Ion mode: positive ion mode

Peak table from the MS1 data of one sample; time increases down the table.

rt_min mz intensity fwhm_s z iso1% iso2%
15.05 525.481 1.4e1 7 - - -
15.06 736.427 6.7e1 5 - - -
15.06 580.545 2.7e1 4 - - -
15.06 286.897 2.4e1 4 - - -
15.06 183.960 1.5e1 3 - - -
15.06 110.523 1.4e1 6 - - -
15.06 113.520 1.3e1 12 - - -
15.07 533.382 5.1e1 3 - - -
15.07 621.229 2.9e1 4 - - -
15.07 574.492 2.9e1 6 - - -
15.07 554.388 2.8e1 6 - - -
15.07 494.438 2.7e1 5 - - -
15.07 644.570 2.2e1 3 - - -
15.07 970.562 2.0e1 6 - - -
15.07 433.222 1.4e1 4 - - -
15.08 245.877 4.1e1 11 - - -
15.08 138.984 3.6e1 5 - - -
15.08 568.538 3.2e1 3 - - -
15.08 114.021 2.8e1 12 - - -
15.08 100.963 2.6e1 8 - - -
15.08 714.414 2.1e1 4 - - -
15.08 102.511 1.3e1 13 - - -
15.09 508.244 3.8e1 6 - - -
15.09 142.995 3.7e1 6 - - -
15.09 594.556 2.9e1 4 - - -
15.09 492.427 2.0e1 4 - - -
15.09 498.459 2.0e1 4 - - -
15.09 470.446 1.7e1 6 - - -
15.09 975.479 6.9e1 12 1 56 -
15.09 582.554 2.9e1 7 - - -
15.09 167.989 2.5e1 13 - - -
15.09 544.451 1.8e1 5 - - -
15.10 578.534 3.7e1 3 - - -
15.10 618.560 3.6e1 10 - - -
15.10 114.020 3.3e1 23 - - -
15.10 156.996 2.9e1 6 - - -
15.10 100.966 2.5e1 4 - - -
15.11 115.969 6.9e1 27 - - -
15.11 734.417 2.5e1 5 - - -
15.11 553.519 2.0e1 6 - - -
15.12 291.254 2.4e1 6 - - -
15.12 523.474 2.1e1 4 - - -
15.13 100.017 6.5e1 40 - - -
15.13 165.990 5.1e1 7 - - -
15.13 526.498 3.3e1 7 - - -
15.13 467.250 3.1e1 13 - - -
15.13 468.424 2.2e1 8 - - -
15.13 185.992 1.5e1 4 - - -
15.13 567.542 1.5e1 4 - - -
15.14 144.986 5.5e1 17 - - -
15.14 550.508 3.7e1 4 - - -
15.14 117.966 2.6e1 23 - - -
15.14 596.572 2.2e1 3 - - -
15.15 142.991 5.2e1 11 - - -
15.15 606.557 3.3e1 10 - - -
15.15 506.439 3.2e1 3 - - -
15.15 636.593 2.5e1 11 - - -
15.15 546.480 2.4e1 4 - - -
15.15 103.964 1.6e1 7 - - -
15.15 630.560 2.6e1 4 - - -
15.15 480.428 2.1e1 6 - - -
15.15 618.373 1.6e1 4 - - -
15.16 142.992 4.5e1 21 - - -
15.16 592.545 3.4e1 5 - - -
15.16 650.602 2.6e1 8 - - -
15.16 337.251 1.9e1 4 - - -
15.16 616.376 1.8e1 7 - - -
15.17 101.513 4.1e1 42 - - -
15.17 594.558 3.8e1 7 - - -
15.17 576.512 3.3e1 13 - - -
15.17 540.507 3.2e1 3 - - -
15.17 494.793 2.5e1 5 - - -
15.17 617.373 2.2e1 7 - - -
15.17 600.510 2.1e1 4 - - -
15.18 534.467 4.3e1 10 - - -
15.18 101.015 3.9e1 31 - - -
15.18 512.488 3.4e1 4 - - -
15.18 600.382 3.0e1 6 - - -
15.18 539.514 2.4e1 4 - - -
15.18 674.603 2.3e1 4 - - -
15.18 642.577 1.6e1 4 - - -
15.18 734.512 1.6e1 4 - - -
15.18 690.634 1.3e1 6 - - -
15.19 223.984 5.5e1 17 - - -
15.19 113.969 5.3e1 16 - - -
15.19 560.485 2.8e1 5 - - -
15.20 556.549 1.7e1 5 - - -
15.20 866.456 1.7e1 4 - - -
15.20 112.972 1.7e1 3 - - -
15.20 449.244 1.3e1 5 - - -
15.20 453.762 3.2e1 9 - - -
15.20 100.963 2.2e1 7 - - -
15.21 564.521 4.5e1 5 - - -
15.21 241.881 4.1e1 5 - - -
15.21 138.980 4.0e1 14 - - -
15.21 313.892 3.1e1 11 - - -
15.21 648.593 2.5e1 9 - - -
15.21 506.435 2.4e1 3 - - -
15.21 113.519 2.3e1 5 - - -
15.21 163.993 2.2e1 7 - - -
15.21 616.551 1.9e1 3 - - -
15.21 413.249 1.7e1 4 - - -
15.22 101.075 5.9e1 4 - - -
15.22 572.479 2.5e1 7 - - -
15.22 628.500 2.5e1 3 - - -
15.22 600.368 2.4e1 5 - - -
15.22 715.155 2.2e1 7 - - -
15.22 539.496 2.2e1 4 - - -
15.22 511.480 2.0e1 4 - - -
15.23 520.452 3.4e1 6 - - -
15.23 638.611 2.3e1 5 - - -
15.24 824.489 3.7e1 3 - - -
15.24 535.465 3.1e1 7 - - -
15.25 574.500 3.5e1 7 - - -
15.25 167.986 2.2e1 5 - - -
15.25 555.521 2.0e1 5 - - -
15.25 521.463 1.9e1 6 - - -
15.25 668.565 1.4e1 3 - - -
15.26 427.282 4.2e1 6 - - -
15.26 604.540 3.6e1 11 - - -
15.26 551.503 3.1e1 5 - - -
15.26 610.587 3.0e1 25 - - -
15.26 662.619 2.6e1 4 - - -
15.26 872.449 1.3e1 4 - - -
15.26 471.304 6.5e1 9 1 33 -
15.26 146.982 3.1e1 17 - - -
15.26 563.500 2.1e1 5 - - -
15.26 533.469 1.5e1 4 - - -
15.27 145.958 6.1e1 18 - - -
15.27 526.503 3.7e1 8 - - -
15.27 466.357 3.2e1 6 - - -
15.27 480.424 2.7e1 9 - - -
15.27 525.489 2.6e1 4 - - -
15.27 660.608 2.4e1 4 - - -
15.27 272.111 1.9e1 4 - - -
15.28 241.880 3.9e1 5 - - -
15.28 497.461 2.1e1 4 - - -
15.28 167.992 1.8e1 4 - - -
15.28 510.359 1.7e1 3 - - -
15.28 506.223 1.4e1 8 - - -
15.28 617.539 1.3e1 6 - - -
15.29 524.488 4.6e1 10 - - -
15.29 622.586 3.9e1 5 - - -
15.29 482.435 2.7e1 5 - - -
15.29 156.994 2.5e1 9 - - -
15.29 518.441 2.2e1 8 - - -
15.29 765.409 2.0e1 4 - - -
15.30 508.454 4.5e1 5 - - -
15.30 357.282 3.2e1 4 - - -
15.30 498.475 3.0e1 6 - - -
15.30 546.464 2.7e1 6 - - -
15.30 339.272 2.3e1 4 - - -
15.30 163.989 1.9e1 4 - - -
15.30 447.228 1.6e1 3 - - -
15.30 101.974 1.4e1 4 - - -
15.31 615.210 6.0e1 4 - - -
15.31 165.989 5.0e1 5 - - -
15.31 284.903 3.7e1 4 - - -
15.31 599.375 3.4e1 4 - - -
15.31 648.608 3.3e1 6 1 46 -
15.31 609.571 2.2e1 7 - - -
15.31 799.467 2.0e1 5 - - -
15.31 676.612 1.7e1 10 - - -
15.31 113.522 1.6e1 12 - - -
15.31 578.525 4.8e1 10 - - -
15.31 582.559 3.5e1 10 - - -
15.31 568.532 3.1e1 6 - - -
15.31 441.293 2.7e1 5 - - -
15.31 549.488 2.3e1 2 - - -
15.31 558.468 2.2e1 8 - - -
15.31 103.960 1.5e1 4 - - -
15.31 167.988 1.5e1 4 - - -
15.32 145.961 6.0e1 3 - - -
15.32 592.534 4.8e1 4 - - -
15.32 600.383 4.6e1 2 - - -
15.32 828.470 3.1e1 6 - - -
15.32 650.616 2.3e1 5 - - -
15.32 422.321 2.1e1 4 - - -
15.32 509.452 2.0e1 5 - - -
15.33 270.272 2.6e1 3 - - -
15.33 586.502 2.4e1 4 - - -
15.33 589.509 2.0e1 5 - - -
15.33 492.428 1.7e1 3 - - -
15.34 618.544 3.8e1 6 - - -
15.34 638.593 2.6e1 4 - - -
15.34 607.564 2.2e1 4 - - -
15.35 526.493 3.9e1 5 - - -
15.35 515.329 2.5e1 5 - - -
15.36 482.447 2.8e1 5 - - -
15.36 656.562 1.8e1 6 - - -
15.37 580.537 5.6e1 7 - - -
15.37 223.986 5.6e1 19 - - -
15.37 634.584 3.5e1 8 - - -
15.37 631.550 1.9e1 4 - - -
15.37 354.917 1.7e1 4 - - -
15.37 110.526 1.6e1 3 - - -
15.37 521.458 1.4e1 4 - - -
15.37 128.956 1.3e1 3 - - -
15.37 522.466 4.8e1 14 - - -
15.37 674.605 2.6e1 5 - - -
